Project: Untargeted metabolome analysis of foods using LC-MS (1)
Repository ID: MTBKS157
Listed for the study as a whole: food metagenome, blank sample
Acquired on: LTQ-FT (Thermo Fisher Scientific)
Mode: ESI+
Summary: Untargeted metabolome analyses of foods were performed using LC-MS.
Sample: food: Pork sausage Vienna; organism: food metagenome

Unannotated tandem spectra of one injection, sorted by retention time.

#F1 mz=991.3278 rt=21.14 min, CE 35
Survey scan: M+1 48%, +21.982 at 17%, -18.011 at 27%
550.6218 31
893.0540 100
985.2429 52

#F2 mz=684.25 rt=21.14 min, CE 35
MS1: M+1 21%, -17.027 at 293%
341.1689 73
343.1685 90
360.1674 40
403.2056 14
428.8146 12
486.3030 23
519.5850 15
522.2053 28
531.9793 46
537.1535 26
539.2285 18
586.8000 25
648.6904 36
653.7798 30
658.3952 84
666.7053 100

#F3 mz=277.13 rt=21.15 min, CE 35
109.9847 11
156.0795 8
192.0567 9
215.1635 10
231.1010 79
235.1389 10
259.0362 100

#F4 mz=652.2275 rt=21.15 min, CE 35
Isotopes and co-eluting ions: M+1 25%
390.9041 15
470.9912 13
527.4046 17
561.9579 100
625.2108 71
633.9748 97

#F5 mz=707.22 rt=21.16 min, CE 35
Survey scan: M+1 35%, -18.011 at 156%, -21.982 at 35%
347.2906 11
365.2765 100
559.8371 5
571.1074 5
582.3189 4
670.8554 6

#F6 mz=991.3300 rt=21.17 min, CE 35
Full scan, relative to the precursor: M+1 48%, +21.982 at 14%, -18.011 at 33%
539.3829 100
595.1648 25
845.6687 95
893.1222 39

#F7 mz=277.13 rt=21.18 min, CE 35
109.9872 21
156.0379 12
191.9627 10
215.2244 11
231.1779 73
235.1028 10
259.1365 100

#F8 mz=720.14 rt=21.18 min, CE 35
420.2943 3
424.3765 5
438.1181 10
499.1799 17
504.3931 7
539.9574 9
558.3110 13
589.9401 3
600.1632 9
601.0319 100
631.1392 8
660.1404 18
702.4944 22

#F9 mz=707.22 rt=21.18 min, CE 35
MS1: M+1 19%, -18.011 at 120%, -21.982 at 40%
365.1880 100
439.2308 4
485.2963 7
551.0963 3
577.6135 5
660.8196 3
688.9454 9
690.0546 3
691.5905 5

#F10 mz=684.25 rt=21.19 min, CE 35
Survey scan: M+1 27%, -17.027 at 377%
429.1905 41
444.7108 72
487.0786 55
559.3751 16
585.5671 66
630.0235 16
649.0840 100
665.5598 86

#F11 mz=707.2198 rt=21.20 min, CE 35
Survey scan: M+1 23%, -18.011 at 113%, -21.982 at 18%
365.2962 100
578.2805 10
689.3039 9

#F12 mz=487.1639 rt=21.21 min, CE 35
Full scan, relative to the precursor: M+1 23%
162.9872 7
252.2289 5
257.0418 4
292.2453 5
304.8589 3
306.8163 9
312.7401 10
315.6647 10
324.9255 100
336.9722 5
349.9190 4
371.3402 8
372.1341 5
396.8818 6
426.8924 3
442.2209 5
444.3202 3
469.2441 24
478.9370 3
480.5850 4

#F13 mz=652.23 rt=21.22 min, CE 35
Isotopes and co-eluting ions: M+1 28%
324.8193 100
413.1601 30
453.7178 14
480.9943 65
527.6507 11
577.4981 8
616.1535 15
632.2293 20
634.0510 17

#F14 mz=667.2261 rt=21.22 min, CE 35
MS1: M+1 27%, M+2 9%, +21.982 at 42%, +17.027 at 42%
478.5598 49
494.9603 84
513.2245 64
516.6560 27
533.4565 16
543.2327 40
600.2684 36
610.5424 45
620.6717 100
649.2834 19
650.0043 26
650.6539 70

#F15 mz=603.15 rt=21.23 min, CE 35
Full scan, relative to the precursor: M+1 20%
261.1979 4
306.9994 8
324.9830 76
371.0903 6
383.9572 10
387.0276 13
399.0597 10
404.2711 7
422.6694 22
436.9235 5
450.9422 13
473.2698 26
486.7210 100
492.2615 3
505.0486 7
513.3753 4
539.2842 18
541.1714 8
548.1243 22
559.7245 9
567.3050 6
585.2144 15

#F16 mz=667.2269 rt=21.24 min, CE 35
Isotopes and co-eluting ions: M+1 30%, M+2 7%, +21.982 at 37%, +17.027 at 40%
327.2058 100
487.8211 31
489.0515 18
514.4937 12
525.9323 43
552.3948 24
570.1503 39
586.2060 36
650.5719 54

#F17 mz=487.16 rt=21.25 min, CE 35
162.9188 10
183.9208 7
237.0779 8
271.1510 17
289.1679 6
324.9272 100
367.1039 7
374.9810 9
390.2286 10
396.9839 29
415.2644 3
440.8675 5
441.9975 80
445.7642 16
451.1079 15
456.4224 10
469.4567 51
470.2403 8

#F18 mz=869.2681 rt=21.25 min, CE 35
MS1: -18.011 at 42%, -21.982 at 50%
368.2333 100
527.3142 21
600.0380 31
743.3705 37

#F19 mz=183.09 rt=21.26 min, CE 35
128.9664 9
141.9394 45
146.9200 45
165.0070 100

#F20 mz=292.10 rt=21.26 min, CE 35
142.0379 25
159.8876 5
169.9211 100
245.9584 7
274.0217 88

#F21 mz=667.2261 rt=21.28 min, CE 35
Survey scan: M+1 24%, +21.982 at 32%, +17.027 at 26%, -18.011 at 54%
342.1587 4
457.2636 14
488.2694 16
536.3278 10
567.4501 19
568.8694 13
584.4478 25
606.9896 19
621.2123 28
631.3460 49
634.4479 4
648.8694 100
650.0408 16

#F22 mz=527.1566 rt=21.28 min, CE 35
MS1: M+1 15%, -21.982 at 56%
305.3274 5
342.0585 3
347.2157 61
348.2443 8
365.2054 100
366.2410 8
393.1522 4
467.3125 18
468.2119 3
509.4225 9
510.5350 5

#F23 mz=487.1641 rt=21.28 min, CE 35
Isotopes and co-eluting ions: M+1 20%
162.9067 12
210.1604 9
241.1226 3
288.1336 6
289.0077 4
325.0453 100
367.0463 13
369.9315 4
370.8939 9
382.8002 8
397.0006 5
406.0238 14
407.4012 4
415.1444 10
450.2876 5
469.0451 24

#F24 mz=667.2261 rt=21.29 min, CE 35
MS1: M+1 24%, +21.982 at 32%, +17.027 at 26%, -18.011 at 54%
430.3696 27
475.4099 5
498.5555 7
543.1664 10
604.4832 9
649.9664 100
659.1430 19

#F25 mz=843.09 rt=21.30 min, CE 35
341.9965 14
400.9614 37
570.6727 8
597.6218 14
702.3881 20
706.3336 14
825.0170 100

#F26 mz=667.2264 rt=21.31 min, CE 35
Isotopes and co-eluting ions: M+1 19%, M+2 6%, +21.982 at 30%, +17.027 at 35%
270.7831 66
325.0317 100
486.8922 32

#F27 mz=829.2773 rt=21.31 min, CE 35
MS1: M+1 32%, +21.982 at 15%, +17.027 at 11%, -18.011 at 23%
459.2381 39
487.1704 31
546.9762 10
648.7882 16
682.5248 51
695.2424 100
713.2986 11
761.5164 22
769.2623 16
811.1479 27

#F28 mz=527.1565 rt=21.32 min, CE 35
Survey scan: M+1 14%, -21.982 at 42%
203.0684 4
305.1238 4
347.1592 67
348.2014 4
365.2326 100
366.2823 5
467.2877 42
468.4049 3
509.2578 22

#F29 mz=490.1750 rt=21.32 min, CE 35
147.9569 100
244.0742 19
257.1341 12
262.2443 25
312.1372 15
329.0865 11
330.1476 21
341.3547 19
342.7191 39
345.9673 13
353.2556 41
365.1732 96
370.2848 15
392.4227 12
412.6609 22
415.4413 11
427.3333 13
444.3680 41
445.9408 10
471.2874 30
472.0564 23
481.9234 11

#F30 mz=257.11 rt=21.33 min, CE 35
124.9354 7
240.0640 100

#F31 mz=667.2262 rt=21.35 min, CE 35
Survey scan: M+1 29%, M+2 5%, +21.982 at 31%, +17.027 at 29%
240.9401 40
325.2925 39
330.3146 21
451.0322 25
486.8673 100
550.4617 51
569.3147 13
649.0729 73
650.0966 23

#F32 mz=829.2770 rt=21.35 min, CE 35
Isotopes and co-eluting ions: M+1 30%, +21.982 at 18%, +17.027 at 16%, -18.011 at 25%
324.9985 100
350.7180 23
486.9149 79
633.2606 95
641.0915 17
666.8233 99
722.7820 98
739.9308 46
741.8765 42
791.1785 89

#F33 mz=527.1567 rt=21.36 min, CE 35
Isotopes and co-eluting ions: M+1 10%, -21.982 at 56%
305.1270 7
347.1641 56
365.1826 100
366.2333 8
407.0776 3
467.1806 25
468.2310 5
509.2418 18

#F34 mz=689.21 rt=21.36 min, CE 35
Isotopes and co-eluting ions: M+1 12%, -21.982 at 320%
491.9343 7
509.2880 100
527.1442 19
528.2242 13
629.3847 31

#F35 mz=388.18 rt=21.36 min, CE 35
131.9930 100
148.0213 13
163.0970 7
229.9268 5
263.2922 9
273.1214 5
284.2430 4
313.9081 6
315.8663 3
340.1677 4
341.0731 4
341.7671 6
344.9224 14
346.8981 21
350.2094 11
357.9367 6
359.9026 26
368.2644 6
369.7927 61
379.1758 31
383.2564 11

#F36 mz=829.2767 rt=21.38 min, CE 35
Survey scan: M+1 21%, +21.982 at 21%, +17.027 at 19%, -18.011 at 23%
324.6923 92
623.1825 100
811.3616 90

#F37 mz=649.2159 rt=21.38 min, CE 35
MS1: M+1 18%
371.1471 12
385.0644 14
389.3419 28
393.0002 7
447.8956 14
468.8008 6
477.3958 26
487.0212 100
494.9304 7
505.5206 36
506.4935 5
529.3347 61
558.9145 23
588.4367 9
591.4428 25
612.8088 5
631.0477 34

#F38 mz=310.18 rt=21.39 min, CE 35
116.0395 9
125.8825 8
195.0895 58
213.0970 100
291.9792 9
300.8256 4

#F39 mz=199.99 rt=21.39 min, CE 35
154.1612 5
158.8108 100
170.0094 4
172.0941 7
181.9920 16
183.0778 7

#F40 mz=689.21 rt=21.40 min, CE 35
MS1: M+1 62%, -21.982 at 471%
329.1537 4
347.3335 23
365.2246 29
399.2294 5
483.1170 7
509.3057 69
510.4013 5
527.3314 100
528.4500 25
569.4124 5
570.1885 5
608.2624 6
629.3513 42
630.3146 4
652.8235 5
671.4504 9
679.4912 12

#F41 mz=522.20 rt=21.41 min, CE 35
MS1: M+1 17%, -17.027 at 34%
288.0349 5
325.1746 55
332.2818 4
342.8566 51
486.8029 68
504.7740 100
512.9169 43

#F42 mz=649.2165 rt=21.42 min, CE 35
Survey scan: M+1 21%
295.0862 17
325.3573 18
405.2078 100
486.7932 31
504.2065 11
515.4490 84
559.4042 17
607.5932 19
613.1320 48

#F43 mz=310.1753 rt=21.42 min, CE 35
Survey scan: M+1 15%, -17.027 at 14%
97.8968 4
115.9634 8
125.9538 21
167.0254 4
194.9617 52
213.0657 100
292.0230 10

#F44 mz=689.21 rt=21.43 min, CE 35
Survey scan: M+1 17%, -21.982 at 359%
343.2406 3
347.3015 28
348.3199 5
365.2446 39
366.2349 4
467.2347 16
509.2654 72
510.2802 6
527.2473 100
528.3593 12
569.3588 5
591.0494 7
629.2644 54
630.2551 7
647.6102 4
661.3141 5
671.3066 12

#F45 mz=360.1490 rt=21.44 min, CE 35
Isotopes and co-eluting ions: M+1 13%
289.0786 4
324.9934 100
342.0556 10
342.9764 8

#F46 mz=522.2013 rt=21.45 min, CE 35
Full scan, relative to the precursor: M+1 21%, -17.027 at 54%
324.8741 35
347.1733 4
402.0461 4
424.3285 6
439.2458 4
440.1467 3
443.1074 4
448.0012 5
486.7184 100
498.2195 4
499.1913 4
504.7098 66

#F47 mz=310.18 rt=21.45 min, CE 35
116.0614 4
125.8703 18
195.0172 46
213.1003 100
292.1457 13

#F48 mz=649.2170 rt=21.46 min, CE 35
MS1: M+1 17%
216.2595 10
325.0642 40
365.2845 15
369.1505 13
502.2486 13
504.8036 29
517.0416 17
529.2247 7
551.0699 100
558.8192 52
592.7510 35
599.9409 80
602.4746 34
604.9352 30
631.3622 28

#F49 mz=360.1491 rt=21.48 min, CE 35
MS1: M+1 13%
162.7994 4
324.8896 100
342.2911 10
342.9753 8

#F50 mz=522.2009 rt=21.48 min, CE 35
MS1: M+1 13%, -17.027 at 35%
253.2635 4
325.0179 54
343.0137 15
349.0148 6
393.0562 4
486.0659 37
486.8551 100
503.3659 12
504.7450 66

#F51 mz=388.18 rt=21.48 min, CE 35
132.0017 100
191.0623 8
212.1880 9
256.1189 4
267.9989 7
273.8536 5
299.1073 7
312.1470 8
315.8968 10
324.1912 8
327.2332 12
350.2582 7
351.3970 11
369.9387 37
371.1804 29
379.0941 21

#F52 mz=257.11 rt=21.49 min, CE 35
125.0890 6
240.0539 100

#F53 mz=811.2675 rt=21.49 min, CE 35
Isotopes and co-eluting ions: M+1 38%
531.0226 35
664.0789 58
712.9330 100
767.2191 100

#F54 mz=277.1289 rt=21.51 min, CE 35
109.9856 15
137.8674 6
155.9057 11
192.0351 8
197.9945 4
215.1313 13
231.0943 100
235.2206 10
259.1549 100

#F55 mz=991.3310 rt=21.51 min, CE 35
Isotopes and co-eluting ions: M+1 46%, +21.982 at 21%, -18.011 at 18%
441.1343 100

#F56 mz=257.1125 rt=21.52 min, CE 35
124.9553 10
240.2030 100

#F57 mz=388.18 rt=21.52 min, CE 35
132.0451 100
215.1335 4
231.0921 12
266.9433 8
269.0203 5
292.2020 11
315.0020 3
328.9885 3
329.9739 10
336.1416 6
342.2766 5
358.1737 4
370.1726 10
379.1666 22
379.8329 5
384.8496 8

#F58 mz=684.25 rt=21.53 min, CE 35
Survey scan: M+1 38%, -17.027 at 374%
355.1595 17
389.3259 36
416.0593 49
429.1953 66
432.0259 14
486.8884 46
512.0589 35
523.2454 100
526.9771 62
571.9623 29
586.1398 81
594.1049 38
624.0147 13
629.5135 39
630.1243 47
647.0417 18
648.0781 49
668.3116 60

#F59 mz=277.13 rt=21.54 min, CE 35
109.9199 13
156.0682 11
192.0642 6
215.2478 11
231.1512 83
235.2320 8
259.1199 100

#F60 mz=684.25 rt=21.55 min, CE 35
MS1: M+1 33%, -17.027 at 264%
271.1297 37
486.9780 18
537.0580 70
624.5020 100
666.8348 18

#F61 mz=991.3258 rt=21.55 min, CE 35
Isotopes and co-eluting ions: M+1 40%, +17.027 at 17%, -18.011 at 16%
699.0934 100

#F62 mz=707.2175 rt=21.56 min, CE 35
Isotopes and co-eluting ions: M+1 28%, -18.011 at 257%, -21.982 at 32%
365.1971 100
440.2230 11
587.1028 12

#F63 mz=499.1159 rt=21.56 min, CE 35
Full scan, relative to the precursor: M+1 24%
263.9007 3
370.2065 100
424.1817 16
